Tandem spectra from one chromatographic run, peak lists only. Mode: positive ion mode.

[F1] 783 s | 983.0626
mz,intensity
251.1224,10
407.1277,11
448.3668,11
469.5053,11
481.4868,14
495.6528,8
536.7443,8
611.4457,10
627.3336,9
634.1286,9
720.3961,13
747.9418,10
779.7761,13
852.0359,14
859.7743,9
872.0433,9
907.5634,11
908.1958,8
922.0146,100
923.0115,37
923.0815,9
924.0333,8

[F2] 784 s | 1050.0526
mz,intensity
490.4985,16
506.1041,20
563.5730,19
702.6046,12
783.1191,18
789.9847,12
792.8369,13
898.6761,12
922.0143,100
923.0154,20
960.9516,14
1005.9409,28
1011.9216,43
1012.9085,14
1013.8793,21
1013.9114,20
1014.9303,20
1029.9192,61
1030.3009,18
1031.9185,19
1043.7933,14
1047.9320,55

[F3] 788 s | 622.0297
mz,intensity
232.0434,9
289.9507,9
318.9367,11
359.2097,12
396.9279,8
404.3795,5
414.9503,7
466.8434,5
467.8453,7
478.0035,11
495.9993,9
496.7517,10
522.8088,3
529.9235,5
535.3091,9
539.9968,21
541.0036,12
558.0207,7
559.0141,7
608.7180,15
618.7614,7
622.0295,100

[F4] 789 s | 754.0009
mz,intensity
292.9037,6
377.0197,8
437.9436,5
524.7894,4
527.6979,6
545.8215,7
560.7496,4
570.6935,4
571.1226,5
630.2344,4
655.9662,6
659.8416,5
675.9792,5
676.0571,3
696.6395,5
708.0258,4
711.9601,100
712.0473,5
712.9586,26
713.0367,6
713.9484,24
714.9732,4

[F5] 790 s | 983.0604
mz,intensity
379.9275,10
400.9955,9
427.9839,10
448.4476,10
449.0450,8
537.7784,7
657.7659,11
671.9744,8
681.5728,9
691.8135,10
735.7449,6
737.0125,7
767.6388,6
797.4687,7
800.7893,7
807.5259,8
842.5561,9
903.7661,6
922.0129,100
923.0010,20
923.9937,8
946.0016,7

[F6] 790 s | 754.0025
mz,intensity
203.0710,14
225.0417,12
302.0569,9
314.1045,5
316.7200,7
370.8464,13
430.9127,10
432.9019,5
436.9330,15
488.9163,14
523.1006,9
542.8564,11
560.8732,13
615.8400,11
637.7661,12
647.8130,12
660.1074,11
672.8207,10
711.9552,100
712.0226,14
712.9591,20
713.9441,32

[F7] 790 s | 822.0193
mz,intensity
276.9961,7
335.0200,9
494.7149,6
549.9834,11
568.9321,7
584.8371,11
618.7850,9
623.8108,7
671.9821,13
690.7931,12
692.7294,8
693.9484,10
734.4155,10
822.0217,100

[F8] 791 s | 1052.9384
mz,intensity
430.9405,19
481.0902,14
542.9711,25
708.1669,20
780.7664,15
786.3286,26
816.8067,18
922.0103,100
922.9785,19
944.0020,25
994.9589,16
1005.9224,14
1011.9188,34
1012.8836,14
1012.9335,19
1013.8903,15
1013.9629,17
1021.9543,15
1029.0066,14
1029.8989,44
1031.8842,16
1049.9178,55

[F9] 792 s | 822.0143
mz,intensity
472.8872,13
485.7690,13
486.9386,15
576.8257,8
585.8867,18
613.4770,18
614.0843,12
631.8591,14
721.7898,12
735.5823,21
759.9316,23
822.0146,100

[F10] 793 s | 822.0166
mz,intensity
302.0645,9
404.8216,5
468.7830,12
470.9243,17
488.9139,11
524.7566,12
533.7991,12
546.7166,8
550.0778,9
568.3675,9
571.9300,8
629.2162,7
673.0566,8
682.7413,6
689.9991,27
692.7595,9
693.9524,6
708.7404,8
724.7786,12
822.0137,100

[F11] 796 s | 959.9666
mz,intensity
268.9996,10
386.8353,13
394.2650,12
424.4738,13
456.8872,11
545.6759,7
590.7585,8
596.7130,9
598.7203,9
622.7614,8
673.9716,10
742.2120,8
745.2370,18
753.8970,9
756.6895,8
760.8745,9
769.9050,9
884.7109,9
901.9951,9
922.0016,10
957.9963,100
959.9642,8

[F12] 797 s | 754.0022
mz,intensity
295.8284,12
302.9529,13
366.8367,10
379.9975,13
386.9857,11
493.0721,9
510.8089,8
512.8451,11
519.9003,9
522.7955,11
552.6966,13
558.0169,8
572.1619,12
579.9521,8
583.0211,13
592.8237,9
675.9729,9
686.7535,14
711.9573,100
712.0388,8
712.9590,14
713.9593,52

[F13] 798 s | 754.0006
mz,intensity
377.9044,8
380.8706,14
423.7881,8
480.9161,13
492.8528,8
518.2179,16
529.8426,16
537.8340,15
570.9262,13
579.9445,10
613.8856,9
660.8715,11
675.9765,10
684.3779,6
711.9569,100
713.9551,52
714.9610,10

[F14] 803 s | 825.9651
mz,intensity
289.1726,2
294.2108,2
296.8509,4
448.7354,2
536.6364,2
557.9667,2
564.9001,4
602.7256,3
636.9758,2
659.0232,2
665.0707,3
686.0225,1
693.9849,2
695.9675,3
746.9968,2
821.9891,4
823.0243,2
825.9648,100

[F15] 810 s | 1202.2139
mz,intensity
279.1986,4
281.2061,34
282.2131,7
407.0068,3
526.7272,3
586.0854,3
633.9877,4
704.1474,5
726.4853,2
788.7301,3
825.1441,3
854.7722,3
857.2486,3
858.6553,2
869.7361,2
922.0132,9
943.9897,100
944.1091,5
944.9938,22
946.0419,3
1028.8105,2
1054.9261,3

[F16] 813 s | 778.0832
mz,intensity
229.0156,15
236.9842,13
332.8826,9
423.0062,7
433.0089,7
444.9235,16
474.1880,15
482.7684,10
513.5221,16
524.8168,10
529.9888,8
532.0193,13
557.7641,10
570.7599,8
574.9396,13
655.9730,7
658.6088,9
693.9911,100
694.0587,9
694.9781,9
695.0124,13
737.9501,10

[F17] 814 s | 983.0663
mz,intensity
426.0048,7
438.5008,10
451.5160,8
603.9290,5
642.8049,5
643.6013,6
646.7050,4
666.6575,5
679.3497,4
724.6383,6
754.6088,5
801.5007,5
824.2900,7
875.0131,5
891.7589,5
905.1617,6
922.0007,100
923.0200,17
941.4926,6
944.0146,18
945.0692,5
971.9393,7

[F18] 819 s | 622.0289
mz,intensity
275.2071,10
311.9487,7
344.9254,5
393.9706,11
394.8052,6
416.9509,9
420.1074,7
471.1398,10
540.0014,6
544.9087,4
622.0278,100

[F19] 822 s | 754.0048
mz,intensity
252.9184,8
313.8861,8
330.8603,8
356.7761,6
390.9596,6
434.2084,10
447.9162,6
451.8296,7
494.8299,5
530.7232,6
574.9756,8
581.8846,6
590.6715,5
603.1052,8
638.7706,4
655.9673,13
711.9564,100
712.2786,7
712.9617,14
713.9567,23

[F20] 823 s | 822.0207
mz,intensity
342.8592,10
346.9970,8
379.0787,5
468.9151,12
492.7545,18
501.2332,17
527.7487,10
543.8829,14
557.7659,12
577.9731,11
616.5938,8
636.8555,11
638.1255,12
662.7735,8
689.9751,16
693.9308,8
822.0229,100

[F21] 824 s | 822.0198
mz,intensity
426.9272,15
487.7611,5
501.4458,15
551.8508,13
560.2133,5
581.9614,7
602.5497,12
612.6581,10
662.1434,6
672.8596,6
690.0095,7
693.9797,8
738.9097,21
750.5781,9
822.0229,100

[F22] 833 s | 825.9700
mz,intensity
265.9068,3
311.8713,5
348.8906,2
415.8557,4
436.6732,4
445.9514,3
461.9373,3
467.5372,3
475.8670,3
476.6527,2
490.0297,3
514.8373,4
578.2318,5
581.9167,3
588.7311,2
613.7104,3
693.9537,2
698.7629,2
706.9161,3
711.9510,4
822.0307,14
825.9683,100

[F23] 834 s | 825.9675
mz,intensity
263.8977,4
297.8365,2
309.0139,4
319.3049,3
378.9624,4
465.9706,3
470.9189,4
494.8155,4
516.7101,2
518.9586,3
536.8795,4
537.9484,3
568.2519,5
581.9364,2
584.7407,3
600.0078,4
637.1196,3
651.0710,3
693.9362,7
808.1959,3
823.0537,3
825.9627,100

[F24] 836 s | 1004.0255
mz,intensity
205.0700,9
281.2107,7
444.9462,6
460.8753,9
497.1440,8
592.7154,5
660.5780,7
662.0295,4
703.0123,4
727.0347,5
759.1362,5
767.0529,4
848.3864,4
861.9280,6
881.9786,5
922.0310,8
923.0499,5
936.7002,6
937.9451,5
943.9927,100
945.0033,12
945.0725,7

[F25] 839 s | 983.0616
mz,intensity
207.1140,13
281.2135,8
308.9446,9
431.3782,13
431.5157,8
498.5081,7
504.0340,8
565.1271,7
584.8944,8
611.2722,11
617.8559,12
659.9474,8
827.7731,10
839.7791,11
851.7964,9
919.0053,9
922.0087,100
922.0889,7
923.0105,16
924.0327,7
941.0040,9
943.9839,12

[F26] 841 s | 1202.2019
mz,intensity
250.1549,8
279.2016,5
281.2087,58
300.0197,4
316.8804,8
473.8271,6
511.8257,6
534.9791,4
550.4341,6
571.7001,4
627.8744,5
796.4858,5
805.1500,6
882.9746,4
922.0125,6
936.5654,5
943.9816,100
944.9854,17
945.9885,16
954.6497,4
1022.2664,6
1039.1711,4

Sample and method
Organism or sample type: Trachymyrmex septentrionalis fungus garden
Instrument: maXis
Extract: dichloromethane/methanol
Method: C18 reversed phase, ESI, maXis Q-TOF
Material: fungus garden
Project: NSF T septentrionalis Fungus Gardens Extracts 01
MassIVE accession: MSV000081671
